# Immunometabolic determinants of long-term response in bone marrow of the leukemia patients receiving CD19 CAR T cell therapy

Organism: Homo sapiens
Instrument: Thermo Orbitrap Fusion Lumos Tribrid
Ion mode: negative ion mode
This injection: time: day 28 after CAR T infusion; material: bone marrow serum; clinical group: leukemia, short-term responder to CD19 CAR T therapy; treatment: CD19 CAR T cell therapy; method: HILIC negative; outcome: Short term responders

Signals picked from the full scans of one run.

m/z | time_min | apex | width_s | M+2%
173.018 | 7.99 | 1.5e5 | 5 | -
166.984 | 7.99 | 1.3e5 | 6 | -
105.019 | 7.99 | 1.1e5 | 7 | -
178.984 | 7.99 | 9.7e4 | 11 | -
147.066 | 7.99 | 8.0e4 | 6 | -
346.048 | 7.99 | 7.7e4 | 3 | -
304.016 | 7.99 | 7.3e4 | 5 | -
363.076 | 7.99 | 7.1e4 | 5 | -
242.176 | 7.99 | 7.0e4 | 47 | -
167.021 | 8.00 | 3.3e5 | 3 | -
416.053 | 8.00 | 2.4e5 | 5 | -
197.994 | 8.00 | 9.9e4 | 10 | -
498.056 | 8.00 | 7.8e4 | 3 | -
445.080 | 8.00 | 7.3e4 | 4 | -
241.092 | 8.01 | 4.3e5 | 4 | -
405.098 | 8.01 | 1.3e5 | 3 | -
323.095 | 8.01 | 9.6e4 | 3 | -
487.102 | 8.01 | 8.3e4 | 3 | -
112.052 | 8.02 | 1.1e5 | 4 | -
130.062 | 8.03 | 7.5e5 | 4 | -
294.068 | 8.03 | 3.4e5 | 4 | -
376.072 | 8.03 | 3.2e5 | 4 | -
186.088 | 8.03 | 2.5e5 | 4 | -
365.117 | 8.03 | 2.4e5 | 3 | -
188.021 | 8.03 | 2.0e5 | 4 | -
436.165 | 8.03 | 1.5e5 | 3 | -
447.120 | 8.03 | 1.4e5 | 3 | -
215.040 | 8.03 | 1.2e5 | 3 | -
242.076 | 8.03 | 7.5e4 | 3 | -
173.009 | 8.04 | 1.4e5 | 3 | -
458.075 | 8.04 | 1.2e5 | 4 | -
387.026 | 8.09 | 4.6e5 | 7 | -
469.030 | 8.09 | 1.4e5 | 6 | -
194.989 | 8.09 | 2.5e5 | 18 | -
358.946 | 8.09 | 2.3e5 | 6 | 17
146.966 | 8.10 | 3.3e5 | 8 | -
276.943 | 8.10 | 1.6e5 | 7 | -
336.910 | 8.10 | 1.0e5 | 7 | -
314.928 | 8.11 | 1.9e5 | 8 | -
440.949 | 8.11 | 1.2e5 | 6 | -
358.892 | 8.11 | 8.6e4 | 7 | -
418.913 | 8.11 | 8.0e4 | 6 | -
383.687 | 8.11 | 7.1e4 | 3 | -
236.953 | 8.12 | 1.3e5 | 26 | -
197.963 | 8.12 | 9.1e4 | 8 | -
248.960 | 8.12 | 7.3e4 | 12 | -
336.964 | 8.13 | 9.6e4 | 6 | -
173.093 | 8.16 | 1.7e5 | 5 | -
446.064 | 8.17 | 1.2e5 | 7 | -
282.057 | 8.18 | 3.3e5 | 7 | -
364.060 | 8.18 | 2.5e5 | 7 | -
423.098 | 8.18 | 1.4e5 | 5 | -
214.033 | 8.18 | 1.1e5 | 7 | -
74.025 | 8.19 | 1.1e6 | 5 | -
292.016 | 8.19 | 9.0e5 | 5 | 9
203.029 | 8.19 | 6.5e5 | 6 | -
119.054 | 8.19 | 3.9e5 | 5 | -
341.094 | 8.19 | 2.3e5 | 4 | -
334.063 | 8.19 | 1.5e5 | 5 | -
257.087 | 8.19 | 1.3e5 | 3 | -
287.010 | 8.19 | 1.3e5 | 4 | -
400.132 | 8.19 | 1.1e5 | 4 | -
267.110 | 8.19 | 5.0e5 | 4 | -
369.994 | 8.19 | 1.3e5 | 5 | -
351.983 | 8.19 | 9.4e4 | 5 | -
178.007 | 8.19 | 9.1e4 | 7 | -
176.010 | 8.20 | 2.7e5 | 7 | -
230.065 | 8.20 | 1.4e5 | 8 | -
298.114 | 8.20 | 1.4e5 | 5 | -
127.051 | 8.21 | 8.2e5 | 3 | -
209.054 | 8.21 | 3.6e5 | 3 | -
268.091 | 8.21 | 3.3e5 | 3 | -
291.058 | 8.21 | 1.1e5 | 3 | -
350.095 | 8.21 | 8.1e4 | 4 | -
373.061 | 8.21 | 7.6e4 | 3 | -
432.098 | 8.21 | 6.9e4 | 3 | -
165.019 | 8.23 | 5.4e5 | 6 | -
121.029 | 8.23 | 2.4e5 | 142 | -
132.067 | 8.25 | 8.0e4 | 4 | -
460.168 | 8.26 | 1.2e5 | 4 | -
341.109 | 8.27 | 9.4e5 | 3 | 2
377.086 | 8.27 | 3.8e5 | 3 | 28
401.130 | 8.27 | 1.7e5 | 3 | -
423.113 | 8.27 | 8.6e4 | 3 | -
404.105 | 8.27 | 8.1e4 | 4 | -
215.115 | 8.28 | 7.4e4 | 3 | -
245.043 | 8.29 | 3.6e5 | 4 | -
247.990 | 8.31 | 1.3e5 | 3 | -
215.065 | 8.31 | 1.0e5 | 4 | -
171.039 | 8.31 | 8.8e4 | 3 | -
293.114 | 8.31 | 8.7e4 | 3 | -
351.111 | 8.32 | 1.3e6 | 3 | -
156.028 | 8.32 | 9.1e5 | 4 | -
154.947 | 8.32 | 6.9e5 | 12 | -
121.044 | 8.32 | 5.7e5 | 5 | -
250.982 | 8.32 | 3.8e5 | 11 | -
173.957 | 8.32 | 2.9e5 | 12 | -
320.034 | 8.32 | 2.6e5 | 4 | -
72.993 | 8.32 | 2.6e5 | 66 | -
191.056 | 8.32 | 2.4e5 | 11 | -
402.037 | 8.32 | 2.0e5 | 4 | -
360.976 | 8.32 | 1.9e5 | 3 | -
311.169 | 8.32 | 1.9e5 | 32 | -
303.005 | 8.32 | 1.7e5 | 3 | -
154.966 | 8.32 | 1.6e5 | 4 | -
325.184 | 8.32 | 1.4e5 | 31 | -
238.031 | 8.32 | 1.3e5 | 4 | -
235.954 | 8.32 | 1.1e5 | 11 | -
362.102 | 8.32 | 1.1e5 | 3 | -
297.153 | 8.32 | 7.7e4 | 26 | -
278.000 | 8.32 | 7.6e4 | 14 | -
484.041 | 8.32 | 7.1e4 | 4 | -
242.984 | 8.32 | 7.0e4 | 3 | -
101.024 | 8.33 | 1.0e6 | 4 | -
208.935 | 8.33 | 8.8e5 | 11 | -
256.991 | 8.33 | 8.3e5 | 3 | 9
248.999 | 8.33 | 8.2e5 | 4 | -
286.912 | 8.33 | 4.2e5 | 11 | -
210.931 | 8.33 | 3.7e5 | 12 | -
331.003 | 8.33 | 3.7e5 | 4 | -
278.973 | 8.33 | 2.8e5 | 4 | -
232.979 | 8.33 | 2.8e5 | 12 | -
174.954 | 8.33 | 2.4e5 | 15 | -
288.909 | 8.33 | 2.0e5 | 10 | -
194.906 | 8.33 | 1.9e5 | 13 | -
413.006 | 8.33 | 1.5e5 | 4 | -
252.979 | 8.33 | 1.4e5 | 12 | -
328.959 | 8.33 | 1.1e5 | 14 | -
209.934 | 8.33 | 9.8e4 | 10 | -
286.951 | 8.33 | 9.8e4 | 13 | -
268.901 | 8.33 | 8.7e4 | 10 | -
272.883 | 8.33 | 7.3e4 | 10 | -
166.996 | 8.34 | 5.0e5 | 4 | -
116.929 | 8.34 | 4.5e5 | 27 | -
356.982 | 8.34 | 1.7e5 | 3 | -
415.184 | 8.34 | 1.7e5 | 4 | -
172.019 | 8.35 | 7.0e4 | 3 | -
232.925 | 8.36 | 1.4e6 | 26 | -
262.990 | 8.36 | 7.9e4 | 25 | -
290.088 | 8.37 | 4.5e5 | 3 | -
234.921 | 8.37 | 1.9e5 | 24 | -
259.130 | 8.37 | 1.7e5 | 3 | -
310.658 | 8.37 | 1.5e5 | 3 | -
281.112 | 8.37 | 1.2e5 | 3 | -
312.070 | 8.37 | 9.3e4 | 3 | -
440.949 | 8.37 | 9.2e4 | 7 | -
372.091 | 8.37 | 8.0e4 | 4 | -
293.891 | 8.37 | 7.5e4 | 16 | -
311.666 | 8.38 | 5.6e5 | 3 | -
292.946 | 8.38 | 1.5e5 | 26 | -
624.340 | 8.38 | 1.1e5 | 3 | -
418.913 | 8.38 | 7.8e4 | 7 | -
339.200 | 8.38 | 7.3e4 | 31 | -
358.946 | 8.39 | 2.0e5 | 8 | -
336.964 | 8.39 | 9.7e4 | 7 | -
396.931 | 8.40 | 7.3e4 | 6 | -
224.054 | 8.41 | 1.3e5 | 4 | -
374.895 | 8.41 | 7.3e4 | 6 | -
276.943 | 8.42 | 1.7e5 | 7 | -
358.892 | 8.42 | 7.7e4 | 6 | -
189.088 | 8.42 | 6.7e5 | 3 | -
271.091 | 8.42 | 1.4e5 | 3 | -
171.078 | 8.42 | 8.7e4 | 4 | -
254.961 | 8.43 | 3.7e5 | 7 | -
292.892 | 8.43 | 3.6e5 | 24 | -
217.003 | 8.43 | 3.2e5 | 26 | -
314.928 | 8.43 | 2.1e5 | 7 | -
233.924 | 8.43 | 2.1e5 | 26 | -
310.902 | 8.43 | 1.6e5 | 24 | -
224.023 | 8.43 | 1.2e5 | 4 | -
336.910 | 8.43 | 1.1e5 | 6 | -
246.005 | 8.43 | 1.0e5 | 3 | -
334.939 | 8.43 | 9.1e4 | 17 | -
370.869 | 8.43 | 8.0e4 | 8 | -
256.961 | 8.44 | 3.8e5 | 27 | -
177.040 | 8.44 | 2.4e5 | 3 | -
238.058 | 8.44 | 1.2e5 | 3 | -
260.040 | 8.44 | 1.0e5 | 3 | -
98.972 | 8.44 | 9.6e4 | 27 | -
195.089 | 8.45 | 4.2e5 | 3 | -
246.042 | 8.45 | 8.9e4 | 2 | -
319.027 | 8.46 | 9.3e5 | 2 | -
309.068 | 8.46 | 3.0e5 | 2 | -
164.039 | 8.46 | 2.2e5 | 3 | -
398.120 | 8.46 | 1.6e5 | 2 | -
187.109 | 8.46 | 1.0e5 | 3 | -
332.090 | 8.46 | 7.8e4 | 2 | -
163.025 | 8.47 | 1.2e5 | 9 | -
363.140 | 8.47 | 9.1e4 | 2 | -
219.099 | 8.47 | 7.1e4 | 4 | -
195.051 | 8.48 | 4.8e5 | 25 | -
296.995 | 8.48 | 2.9e5 | 4 | -
570.217 | 8.48 | 1.8e5 | 3 | -
308.075 | 8.48 | 9.3e4 | 3 | -
291.131 | 8.49 | 8.0e5 | 3 | -
121.044 | 8.49 | 7.6e5 | 7 | -
195.045 | 8.49 | 7.6e5 | 3 | -
117.019 | 8.49 | 6.2e5 | 6 | -
191.020 | 8.49 | 6.1e5 | 3 | -
146.059 | 8.49 | 5.5e5 | 4 | -
109.041 | 8.49 | 3.7e5 | 4 | -
101.072 | 8.49 | 3.6e5 | 4 | -
314.021 | 8.49 | 2.3e5 | 3 | -
374.043 | 8.49 | 2.0e5 | 4 | -
171.066 | 8.49 | 1.4e5 | 4 | -
125.036 | 8.49 | 1.2e5 | 4 | -
173.009 | 8.49 | 1.1e5 | 4 | -
82.030 | 8.49 | 9.3e4 | 5 | -
133.014 | 8.49 | 8.2e4 | 5 | -
77.055 | 8.49 | 7.4e4 | 7 | -
493.120 | 8.49 | 7.2e4 | 3 | -
131.035 | 8.50 | 2.0e5 | 16 | -
161.009 | 8.50 | 1.9e5 | 3 | -
329.087 | 8.50 | 1.8e5 | 4 | -
84.045 | 8.50 | 1.5e5 | 4 | -
371.072 | 8.51 | 2.1e5 | 3 | -
649.217 | 8.51 | 1.8e5 | 3 | -
162.015 | 8.51 | 1.5e5 | 3 | -
245.114 | 8.51 | 9.6e4 | 3 | -
214.049 | 8.51 | 8.5e4 | 2 | -
74.036 | 8.51 | 8.2e4 | 3 | -
395.116 | 8.52 | 3.6e5 | 3 | -
203.020 | 8.52 | 3.0e5 | 6 | 30
319.027 | 8.53 | 8.5e5 | 3 | 8
293.114 | 8.53 | 2.7e5 | 3 | -
230.039 | 8.53 | 1.8e5 | 4 | -
309.068 | 8.53 | 1.6e5 | 3 | -
251.077 | 8.53 | 1.1e5 | 3 | -
397.005 | 8.53 | 7.9e4 | 3 | -
378.994 | 8.53 | 7.7e4 | 3 | -
167.044 | 8.53 | 7.4e4 | 7 | -
440.138 | 8.54 | 2.8e5 | 3 | -
188.104 | 8.54 | 1.2e5 | 3 | -
130.087 | 8.54 | 1.2e5 | 86 | -
354.090 | 8.55 | 1.9e5 | 4 | -
173.068 | 8.55 | 1.0e5 | 2 | -
278.000 | 8.56 | 1.3e6 | 4 | -
272.995 | 8.56 | 3.6e5 | 3 | -
399.111 | 8.56 | 2.8e5 | 3 | -
358.085 | 8.56 | 2.0e5 | 3 | -
279.000 | 8.56 | 1.2e5 | 4 | -
161.994 | 8.56 | 1.0e5 | 4 | -
279.997 | 8.56 | 9.9e4 | 4 | -
320.048 | 8.56 | 9.6e4 | 4 | -
456.106 | 8.56 | 8.1e4 | 8 | -
526.136 | 8.56 | 7.8e4 | 2 | -
186.038 | 8.56 | 8.4e5 | 5 | -
348.091 | 8.56 | 1.8e5 | 3 | -
355.978 | 8.56 | 1.6e5 | 4 | -
313.063 | 8.56 | 1.5e5 | 3 | -
337.967 | 8.56 | 1.4e5 | 4 | -
182.013 | 8.56 | 1.3e5 | 4 | -
189.013 | 8.56 | 1.1e5 | 4 | -
528.155 | 8.56 | 9.8e4 | 3 | -
440.088 | 8.56 | 7.7e4 | 2 | -
268.020 | 8.56 | 7.2e4 | 3 | -
268.042 | 8.57 | 1.2e5 | 4 | -
140.996 | 8.58 | 1.4e5 | 6 | -
286.912 | 8.59 | 1.4e5 | 4 | -
148.061 | 8.59 | 7.0e4 | 4 | -
299.097 | 8.61 | 7.6e5 | 4 | -
258.071 | 8.61 | 5.9e5 | 3 | -
284.099 | 8.61 | 5.6e5 | 3 | -
285.082 | 8.62 | 1.3e6 | 4 | -
213.049 | 8.62 | 9.6e5 | 5 | -
114.020 | 8.62 | 6.1e5 | 4 | -
311.110 | 8.62 | 4.9e5 | 3 | -
305.012 | 8.62 | 2.6e5 | 6 | -
95.025 | 8.62 | 1.9e5 | 5 | -
295.052 | 8.62 | 1.4e5 | 5 | -
242.052 | 8.62 | 1.4e5 | 4 | -
325.125 | 8.62 | 1.3e5 | 4 | -
367.085 | 8.62 | 1.2e5 | 4 | -
293.049 | 8.62 | 1.1e5 | 4 | -
269.088 | 8.62 | 9.9e4 | 4 | -
189.005 | 8.62 | 7.6e4 | 5 | -
439.117 | 8.62 | 7.5e4 | 2 | -
132.043 | 8.62 | 7.0e4 | 3 | -
174.041 | 8.63 | 9.3e5 | 3 | -
125.024 | 8.63 | 1.1e5 | 4 | -
99.009 | 8.63 | 1.0e5 | 6 | -
71.014 | 8.63 | 8.7e4 | 7 | -
555.166 | 8.63 | 7.0e4 | 4 | -
73.029 | 8.64 | 7.4e5 | 43 | -
303.070 | 8.64 | 6.4e5 | 4 | -
401.130 | 8.64 | 5.2e5 | 5 | -
455.102 | 8.64 | 4.6e5 | 4 | -
143.035 | 8.64 | 2.4e5 | 4 | -
113.024 | 8.64 | 2.3e5 | 8 | -
97.029 | 8.64 | 2.2e5 | 4 | -
423.112 | 8.64 | 2.1e5 | 4 | -
375.102 | 8.64 | 1.7e5 | 3 | 29
188.056 | 8.64 | 1.6e5 | 3 | -
243.049 | 8.64 | 1.6e5 | 4 | -
281.088 | 8.64 | 1.3e5 | 4 | -
340.125 | 8.64 | 1.2e5 | 3 | -
683.226 | 8.64 | 1.0e5 | 2 | -
83.014 | 8.64 | 8.9e4 | 4 | -
263.077 | 8.64 | 7.9e4 | 4 | -
385.073 | 8.64 | 7.2e4 | 4 | -
483.134 | 8.65 | 2.6e5 | 4 | -
308.099 | 8.65 | 2.6e5 | 4 | -
431.141 | 8.65 | 2.1e5 | 4 | -
415.110 | 8.65 | 1.8e5 | 3 | -
227.104 | 8.66 | 1.4e5 | 18 | -
259.013 | 8.66 | 1.4e5 | 3 | -
556.166 | 8.66 | 1.0e5 | 2 | -
173.009 | 8.66 | 7.4e4 | 5 | -
516.205 | 8.67 | 4.6e5 | 2 | -
167.997 | 8.67 | 1.8e5 | 3 | -
296.052 | 8.67 | 1.7e5 | 3 | -
175.072 | 8.67 | 1.6e5 | 3 | -
78.959 | 8.67 | 1.4e5 | 4 | -
368.084 | 8.67 | 1.1e5 | 2 | -
371.166 | 8.68 | 7.9e5 | 3 | -
328.124 | 8.68 | 5.3e5 | 3 | -
349.184 | 8.68 | 2.8e5 | 2 | -
342.140 | 8.68 | 2.2e5 | 3 | -
411.127 | 8.68 | 1.8e5 | 2 | -
286.951 | 8.68 | 1.0e5 | 10 | -
410.127 | 8.68 | 7.6e4 | 3 | -
157.062 | 8.68 | 7.0e4 | 3 | -
256.091 | 8.69 | 1.3e6 | 3 | -
338.095 | 8.69 | 3.0e5 | 3 | -
227.115 | 8.69 | 2.8e5 | 3 | -
165.040 | 8.69 | 2.7e5 | 13 | -
348.054 | 8.69 | 2.5e5 | 3 | -
147.030 | 8.69 | 2.0e5 | 6 | -
232.047 | 8.69 | 1.3e5 | 3 | -
301.113 | 8.69 | 1.1e5 | 3 | -
453.170 | 8.69 | 1.1e5 | 2 | -
420.098 | 8.69 | 1.0e5 | 3 | -
325.114 | 8.71 | 1.5e5 | 3 | -
361.091 | 8.71 | 1.0e5 | 3 | -
262.990 | 8.71 | 8.4e4 | 9 | -
267.096 | 8.72 | 1.5e5 | 3 | -
129.019 | 8.72 | 1.4e5 | 6 | -
232.094 | 8.72 | 8.2e4 | 3 | -
174.954 | 8.73 | 2.3e5 | 10 | -
156.997 | 8.73 | 1.0e5 | 23 | -
286.912 | 8.74 | 3.6e5 | 8 | -
305.023 | 8.74 | 2.3e5 | 7 | -
232.979 | 8.74 | 2.0e5 | 10 | -
250.982 | 8.74 | 1.9e5 | 9 | -
310.902 | 8.74 | 1.8e5 | 8 | 15
252.979 | 8.74 | 7.7e4 | 8 | -
156.991 | 8.74 | 7.7e4 | 26 | -
208.935 | 8.75 | 6.6e5 | 9 | -
205.083 | 8.75 | 5.9e5 | 4 | -
245.114 | 8.75 | 5.9e5 | 3 | -
292.892 | 8.75 | 3.7e5 | 9 | -
210.931 | 8.75 | 2.8e5 | 9 | -
173.957 | 8.75 | 2.3e5 | 9 | -
223.020 | 8.75 | 2.3e5 | 11 | -
233.924 | 8.75 | 2.1e5 | 9 | 10
115.004 | 8.75 | 2.1e5 | 3 | -
288.909 | 8.75 | 1.6e5 | 7 | -
98.972 | 8.75 | 1.3e5 | 18 | -
194.906 | 8.75 | 1.3e5 | 9 | -
194.989 | 8.75 | 1.3e5 | 25 | -
336.910 | 8.75 | 9.9e4 | 7 | -
146.966 | 8.75 | 8.7e4 | 7 | -
210.969 | 8.75 | 7.6e4 | 17 | -
209.934 | 8.75 | 7.3e4 | 9 | -
313.931 | 8.75 | 7.1e4 | 9 | -
96.976 | 8.76 | 2.9e5 | 25 | -
358.946 | 8.76 | 1.1e5 | 7 | -
387.026 | 8.76 | 1.0e5 | 6 | -
309.108 | 8.76 | 7.5e4 | 3 | -
276.963 | 8.77 | 8.5e4 | 3 | -
254.982 | 8.78 | 1.2e6 | 3 | 3
234.976 | 8.78 | 5.7e5 | 23 | -
154.947 | 8.78 | 5.3e5 | 10 | -
196.994 | 8.78 | 4.9e5 | 10 | -
256.961 | 8.78 | 3.1e5 | 7 | -
254.961 | 8.78 | 2.7e5 | 7 | -
314.928 | 8.78 | 2.2e5 | 7 | -
234.921 | 8.78 | 1.9e5 | 9 | -
292.946 | 8.78 | 1.6e5 | 8 | -
267.072 | 8.78 | 1.4e5 | 3 | -
382.101 | 8.78 | 1.4e5 | 3 | -
276.943 | 8.78 | 1.3e5 | 7 | -
288.947 | 8.78 | 8.7e4 | 9 | -
336.964 | 8.78 | 8.3e4 | 7 | -
370.869 | 8.78 | 7.8e4 | 7 | -
293.891 | 8.78 | 7.3e4 | 7 | -
127.001 | 8.78 | 7.0e4 | 24 | -
299.006 | 8.78 | 7.0e4 | 8 | -
142.020 | 8.79 | 3.2e5 | 26 | -
236.971 | 8.79 | 2.3e5 | 23 | -
141.020 | 8.79 | 1.6e5 | 25 | -
235.954 | 8.79 | 1.0e5 | 10 | -
171.006 | 8.79 | 3.4e5 | 3 | -
396.115 | 8.79 | 1.4e5 | 3 | -
253.010 | 8.79 | 9.3e4 | 3 | -
287.013 | 8.81 | 2.2e5 | 5 | -
269.002 | 8.82 | 9.3e5 | 3 | -
203.030 | 8.82 | 4.9e5 | 3 | -
205.009 | 8.82 | 3.7e5 | 5 | -
139.038 | 8.82 | 3.6e5 | 5 | -
